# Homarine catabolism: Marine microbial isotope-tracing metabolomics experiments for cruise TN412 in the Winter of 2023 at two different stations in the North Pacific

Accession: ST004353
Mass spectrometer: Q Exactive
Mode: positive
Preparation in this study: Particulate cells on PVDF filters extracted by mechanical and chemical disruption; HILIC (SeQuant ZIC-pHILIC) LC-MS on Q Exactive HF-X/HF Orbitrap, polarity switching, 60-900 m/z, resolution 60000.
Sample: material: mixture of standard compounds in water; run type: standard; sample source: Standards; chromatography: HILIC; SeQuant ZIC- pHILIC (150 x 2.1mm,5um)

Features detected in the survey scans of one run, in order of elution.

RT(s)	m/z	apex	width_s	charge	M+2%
783	112.062	7.0e4	9	-	-
783	179.997	5.1e4	42	-	-
783	358.098	3.1e4	6	-	-
783	262.051	2.6e4	16	-	-
784	95.050	1.2e5	4	-	-
784	263.013	1.0e5	10	-	-
784	243.027	9.4e4	12	-	-
784	183.029	9.1e4	67	-	-
784	326.009	3.9e4	8	-	-
784	306.024	2.9e4	5	-	-
784	72.045	2.8e4	97	-	-
785	284.995	2.8e4	9	-	-
785	320.005	2.5e4	11	-	-
786	91.055	1.1e5	393	-	-
786	304.027	9.1e4	13	-	-
786	242.970	5.2e4	5	-	-
786	262.002	5.2e4	6	-	-
786	260.968	4.3e4	5	-	-
786	384.000	3.4e4	8	-	-
787	202.978	3.7e4	7	-	-
787	218.955	2.9e4	18	-	-
788	95.050	1.5e5	6	-	-
788	113.110	8.0e4	17	-	-
788	244.004	7.1e4	6	-	-
788	242.035	6.5e4	11	-	-
788	94.547	5.1e4	11	-	-
788	220.989	2.9e4	18	-	-
790	94.546	7.8e4	14	-	-
790	403.009	4.0e4	8	-	-
790	250.051	3.2e4	19	-	-
790	443.004	3.2e4	12	-	-
790	96.056	3.1e4	17	-	-
791	112.051	3.5e4	15	-	-
792	316.034	6.8e4	10	-	-
792	77.039	4.6e4	10	-	-
792	246.073	4.0e4	10	-	-
792	563.003	3.3e4	9	-	-
792	381.027	2.9e4	6	-	-
792	279.038	2.8e4	4	-	-
792	152.002	2.7e4	10	-	-
793	322.039	2.5e5	11	-	-
793	177.051	2.1e5	12	1	18
793	275.008	2.0e5	8	-	-
793	205.046	1.9e5	11	1	16
793	277.041	1.4e5	8	-	-
793	296.990	1.1e5	12	-	-
793	299.022	1.1e5	11	-	-
793	303.006	7.8e4	12	-	-
793	216.018	6.6e4	12	-	-
793	282.013	6.1e4	10	-	-
793	401.024	5.3e4	8	-	-
793	156.981	5.1e4	12	-	-
793	283.009	5.0e4	10	-	-
793	562.005	4.0e4	7	-	-
793	415.017	4.0e4	8	-	-
793	554.999	3.8e4	9	-	-
793	436.999	3.6e4	10	-	-
793	174.992	3.4e4	11	-	-
793	382.130	3.1e4	17	-	-
794	421.021	1.9e5	10	1	11
794	415.003	1.6e5	8	1	-
794	239.034	1.2e5	12	-	-
794	184.028	9.9e4	9	-	-
794	241.067	9.9e4	12	-	-
794	539.037	8.5e4	9	-	-
794	393.034	6.3e4	7	-	-
794	555.014	5.3e4	8	-	-
794	540.038	5.0e4	7	-	-
794	154.035	4.3e4	14	-	-
794	340.036	3.3e4	11	-	-
794	363.052	2.7e4	7	-	-
794	377.057	1.2e5	8	1	-
794	338.004	4.6e4	13	-	-
794	136.024	4.1e4	15	-	-
794	541.035	3.1e4	8	-	-
795	198.008	3.1e5	12	-	-
795	399.026	1.9e5	8	1	-
795	95.050	1.3e5	11	-	-
795	322.026	7.2e4	10	-	-
795	354.099	5.3e4	32	-	-
795	323.041	4.7e4	12	-	-
795	261.028	4.1e4	9	-	-
795	436.985	3.8e4	12	-	-
795	179.067	3.7e4	10	-	-
795	324.036	3.3e4	8	-	-
795	300.025	3.3e4	8	-	-
796	86.097	1.8e5	25	-	-
796	82.538	1.8e5	103	-	-
796	338.016	5.3e4	10	-	-
796	421.007	4.9e4	11	-	-
796	561.004	4.6e4	8	-	-
796	345.116	4.1e4	7	-	-
796	384.026	3.8e4	12	-	-
796	193.029	2.9e4	11	-	-
796	383.218	2.7e4	20	-	-
797	112.087	2.4e5	4	-	-
797	97.077	2.3e5	4	-	-
797	137.082	2.0e5	5	-	-
797	140.082	1.8e5	4	-	-
797	122.071	1.3e5	4	-	-
797	184.980	1.3e5	8	-	-
797	101.071	1.2e5	7	-	-
797	126.066	1.0e5	4	-	-
797	136.087	9.7e4	5	-	-
797	152.082	8.8e4	5	-	-
797	138.066	8.3e4	4	-	-
797	117.066	8.3e4	6	-	-
797	149.082	8.2e4	5	-	-
797	123.067	8.1e4	4	-	-
797	85.077	7.5e4	5	-	-
797	151.098	7.0e4	6	-	-
797	114.067	6.5e4	6	-	-
797	167.093	6.2e4	7	-	-
797	128.082	6.0e4	7	-	-
797	166.098	6.0e4	6	-	-
797	324.988	5.5e4	8	-	-
797	102.067	5.5e4	6	-	-
797	302.994	5.1e4	15	-	-
797	294.952	5.0e4	15	-	-
797	111.092	4.9e4	12	-	-
797	112.051	4.6e4	6	-	-
797	109.076	4.2e4	8	-	-
797	139.098	4.1e4	9	-	-
797	115.087	3.8e4	7	-	-
797	100.051	3.7e4	4	-	-
797	195.088	3.7e4	6	-	-
797	124.051	3.6e4	56	-	-
797	176.093	3.0e4	47	-	-
797	160.097	2.7e4	10	-	-
797	462.035	2.7e4	10	-	-
797	157.097	2.6e4	19	-	-
797	82.066	2.6e4	14	-	-
797	93.045	2.6e4	15	-	-
798	263.037	1.5e5	16	1	23
798	135.048	7.4e4	17	-	-
798	366.003	4.4e4	7	-	-
798	344.021	4.3e4	6	-	-
798	261.121	3.2e4	14	-	-
798	142.004	3.2e4	31	-	-
799	102.092	1.4e5	38	-	-
799	244.004	7.9e4	8	-	-
799	279.014	6.6e4	15	-	-
799	307.026	3.1e4	18	-	-
799	384.000	2.6e4	5	-	-
801	93.070	8.1e4	136	-	-
801	262.002	4.6e4	8	-	-
801	242.971	4.5e4	7	-	-
801	202.978	3.7e4	8	-	-
802	118.035	7.9e4	18	-	-
802	260.968	3.3e4	5	-	-
803	122.073	3.0e5	8	-	-
803	190.993	5.8e4	9	-	-
804	137.984	5.6e4	10	-	-
804	218.955	2.9e4	36	-	-
804	112.050	2.8e4	7	-	-
805	210.025	4.1e4	10	-	-
806	232.007	9.0e4	8	-	-
806	251.052	6.2e4	8	-	-
806	230.973	4.2e4	8	-	-
806	83.038	3.6e4	41	-	-
806	291.031	3.4e4	9	-	-
806	270.965	2.8e4	9	-	-
807	113.110	8.3e4	7	-	-
807	112.175	3.0e4	39	-	-
808	289.997	5.2e4	9	-	-
808	297.049	2.8e4	29	-	-
810	91.051	2.7e4	20	-	-
810	343.296	2.6e4	33	-	-
813	95.050	1.2e5	8	-	-
813	94.546	7.7e4	26	-	-
814	120.973	1.8e5	20	-	-
815	124.070	1.8e5	27	-	-
815	87.045	1.7e5	5	-	-
815	113.110	8.1e4	28	-	-
815	124.004	6.2e4	33	-	-
815	112.051	3.6e4	4	-	-
815	171.138	3.0e4	80	-	-
817	128.954	2.1e5	102	-	-
817	178.963	6.8e4	100	-	-
817	90.526	4.9e4	41	-	-
818	60.058	5.1e4	6	-	-
818	171.065	2.9e4	8	-	-
820	87.045	2.6e5	7	1	-
820	310.150	2.1e5	9	1	-
820	96.958	9.5e4	95	-	-
820	338.181	6.8e4	9	-	-
820	368.897	3.2e4	18	-	-
820	188.942	3.0e4	70	-	-
820	289.959	2.6e4	37	-	-
821	206.102	2.2e5	10	-	-
821	189.076	1.5e5	8	-	-
821	315.105	1.5e5	10	-	-
821	220.920	1.0e5	95	-	-
821	293.123	1.0e5	9	1	-
821	302.925	3.9e4	35	-	-
821	245.969	3.3e4	24	-	-
821	123.077	3.1e4	32	-	-
821	252.931	2.8e4	17	-	-
821	353.936	2.8e4	63	-	-
822	162.929	8.2e4	103	-	-
822	80.980	4.2e4	44	-	-
822	284.927	4.2e4	35	-	-
822	238.951	4.0e4	25	-	-
824	137.984	6.4e4	24	-	-
824	60.058	5.1e4	23	-	-
824	202.922	5.0e4	72	-	-
824	303.959	4.5e4	39	-	-
824	91.030	4.1e4	14	-	-
824	196.974	3.1e4	23	-	-
825	244.935	7.6e4	99	-	-
825	101.108	3.0e4	126	-	-
825	172.959	2.6e4	18	-	-
826	186.944	1.7e5	103	1	-
826	140.004	1.1e5	50	-	-
826	260.912	5.6e4	36	-	-
826	304.248	2.7e4	60	-	-
826	111.117	2.6e4	75	-	-
827	226.937	5.6e4	32	-	-
827	112.051	3.7e4	23	-	-
827	221.987	2.9e4	71	-	-
827	220.990	2.7e4	41	-	-
827	94.546	9.4e4	17	-	-
827	188.924	2.8e4	31	-	-
828	95.050	1.3e5	12	-	-
829	77.039	3.9e4	18	-	-
831	352.160	2.6e5	10	1	-
831	365.156	9.4e4	8	-	-
832	329.084	2.8e5	9	1	-
832	368.156	9.5e4	10	-	-
832	118.035	7.0e4	20	-	-
833	187.060	3.6e4	8	-	-
833	370.098	2.6e4	7	-	-
834	220.007	4.4e4	12	-	-
835	243.027	7.7e4	10	-	-
835	283.019	6.4e4	12	-	-
835	324.033	4.7e4	12	-	-
836	297.049	2.7e4	15	-	-
836	140.107	2.5e4	33	-	-
837	75.056	2.6e5	82	-	-
837	109.029	1.3e5	13	1	-
837	112.062	6.6e4	16	-	-
837	120.066	4.0e4	8	-	-
837	96.056	3.2e4	10	-	-
837	218.973	3.1e4	11	-	-
838	278.064	2.6e4	14	-	-
839	198.025	3.7e4	13	-	-
839	178.993	3.4e4	9	-	-
839	290.124	4.5e4	9	-	-
839	301.013	2.7e4	9	-	-
840	159.030	6.0e4	152	-	-
841	95.050	1.3e5	13	-	-
843	94.546	7.2e4	12	-	-
843	314.998	3.0e4	53	-	-
843	142.004	2.5e4	17	-	-
844	278.910	2.5e4	16	-	-
845	95.050	1.1e5	7	-	-
845	89.060	2.6e4	45	-	-
845	225.984	2.5e4	51	-	-
847	285.030	3.0e4	23	-	-
849	292.134	7.6e4	10	-	-
851	60.058	4.5e4	23	-	-
851	204.942	3.3e4	101	-	-
852	313.112	3.9e4	11	-	-
853	96.089	1.4e5	25	-	-
853	222.953	6.3e4	62	-	-
853	94.547	5.1e4	16	-	-
854	354.126	4.5e4	10	-	-
855	95.050	1.1e5	6	-	-
855	112.051	2.9e4	8	-	-
855	166.071	2.5e4	72	-	-
856	122.970	3.3e4	68	-	-
857	95.050	1.4e5	10	-	-
857	77.039	4.7e4	31	-	-
857	132.966	3.8e4	40	-	-
858	216.095	5.2e4	65	-	-
859	94.546	8.4e4	21	-	-
859	488.041	5.5e4	23	-	-
861	83.536	3.4e4	8	-	-
863	99.532	5.3e4	53	-	-
863	112.051	2.9e4	8	-	-
864	425.044	1.4e5	27	1	-
867	114.956	6.1e4	90	-	-
868	94.546	8.1e4	18	-	-
868	115.076	2.7e4	6	-	-
869	75.056	2.5e5	17	-	-
869	95.044	1.1e5	119	-	-
869	83.038	3.3e4	27	-	-
869	196.961	2.7e4	65	-	-
870	140.082	7.3e4	15	-	-
870	142.002	3.2e4	65	-	-
870	414.981	2.6e4	19	-	-
871	158.154	2.9e4	146	-	-
872	101.026	7.7e4	5	-	-
872	91.543	5.5e4	7	-	-
872	304.248	2.5e4	21	-	-
873	95.050	1.2e5	5	-	-
873	140.004	1.1e5	64	-	-
873	216.006	3.0e4	30	-	-
873	245.935	2.7e4	51	-	-
874	75.100	4.5e4	87	-	-
874	150.027	2.5e4	61	-	-
875	237.954	3.2e4	49	-	-
876	143.049	2.4e5	96	-	-
877	60.058	4.6e4	11	-	-
878	118.035	7.8e4	37	-	-
879	95.050	1.3e5	10	-	-
879	214.971	3.9e4	59	-	-
879	141.005	3.5e4	31	-	-
880	119.082	2.8e4	12	-	-
881	91.030	4.7e4	18	-	-
881	172.959	3.1e4	16	-	-
882	77.039	4.9e4	16	-	-
882	80.980	3.2e4	56	-	-
883	94.546	7.4e4	18	-	-
883	252.931	2.8e4	8	-	-
884	154.948	8.6e4	104	-	-
884	72.045	2.7e4	39	-	-
886	179.997	6.1e4	62	-	-
886	190.957	5.8e4	59	-	-
886	124.004	5.5e4	106	-	-
887	120.056	2.5e4	40	-	-
888	137.984	7.5e4	40	-	-
888	90.526	6.4e4	4	-	-
888	114.559	3.3e4	13	-	-
888	275.091	3.1e4	51	-	-
889	236.953	8.4e4	99	-	-
889	253.965	6.0e4	74	-	-
889	212.938	5.8e4	95	-	-
890	95.050	1.3e5	7	-	-
890	238.988	7.2e4	68	-	-
890	261.946	4.8e4	25	-	-
890	239.964	4.2e4	27	-	-
890	164.136	2.7e4	34	-	-
890	69.045	2.5e4	35	-	-
891	102.034	9.1e4	6	-	-
891	81.045	5.9e4	48	-	-
891	290.269	3.2e4	17	-	-
892	75.056	3.0e5	36	-	-
892	124.087	1.7e5	30	-	-
892	219.989	7.7e4	74	-	-
892	127.074	6.0e4	5	-	-
892	60.058	5.4e4	18	-	-
893	195.975	1.2e5	103	-	-
893	116.107	5.0e4	84	-	-
893	149.082	3.5e4	37	-	-
893	255.962	2.6e4	13	-	-
893	148.097	2.6e4	16	-	-
894	95.050	1.1e5	6	-	-
894	239.985	8.5e4	53	-	-
894	135.067	3.1e4	15	-	-
894	346.950	2.6e4	51	-	-
895	85.077	2.1e5	4	-	-
895	103.087	1.1e5	5	-	-
895	81.045	7.5e4	109	-	-
896	345.916	3.9e4	25	-	-
896	233.981	2.7e4	22	-	-
896	148.087	2.7e4	12	-	-
896	96.089	1.4e5	299	-	-
896	221.023	6.7e4	61	-	-
896	60.058	4.9e4	16	-	-
896	88.051	2.9e4	7	-	-
896	179.093	2.7e4	10	-	-
896	91.051	2.7e4	34	-	-
897	237.987	1.7e5	104	-	-
897	241.019	6.4e4	49	-	-
897	111.092	5.7e4	9	-	-
897	67.055	3.7e4	25	-	-
897	165.064	2.5e4	14	-	-
897	136.950	2.5e4	96	-	-
898	94.546	1.1e5	18	-	-
898	64.017	6.9e4	60	-	-
898	203.956	2.9e4	28	-	-
898	103.832	2.8e4	19	-	-
898	275.091	2.6e4	83	-	-
899	136.022	7.6e4	15	-	-
899	82.066	2.8e4	35	-	-
900	95.050	9.8e4	11	-	-
900	112.051	5.3e4	13	-	-
900	267.977	3.7e4	38	-	-
901	105.104	1.5e5	17	-	-
901	60.082	8.2e4	21	-	-
902	184.029	2.7e4	18	-	-
903	104.384	3.5e4	13	-	-
903	104.186	2.6e4	18	-	-
904	90.526	5.1e4	12	-	-
904	106.114	4.4e4	10	-	-
904	125.020	4.1e4	30	-	-
904	143.055	3.0e4	36	-	-
904	241.004	2.6e4	7	-	-
905	164.136	2.7e4	10	-	-
906	105.114	5.3e4	6	-	-
907	284.967	2.8e4	20	-	-
907	131.118	2.7e4	81	-	-
907	141.005	2.6e4	19	-	-
907	142.086	2.5e4	13	-	-
907	184.057	2.7e4	82	-	-
908	259.954	2.9e4	21	-	-
909	242.977	6.0e4	16	-	-
909	216.096	4.8e4	19	-	-
909	93.041	2.5e4	15	-	-
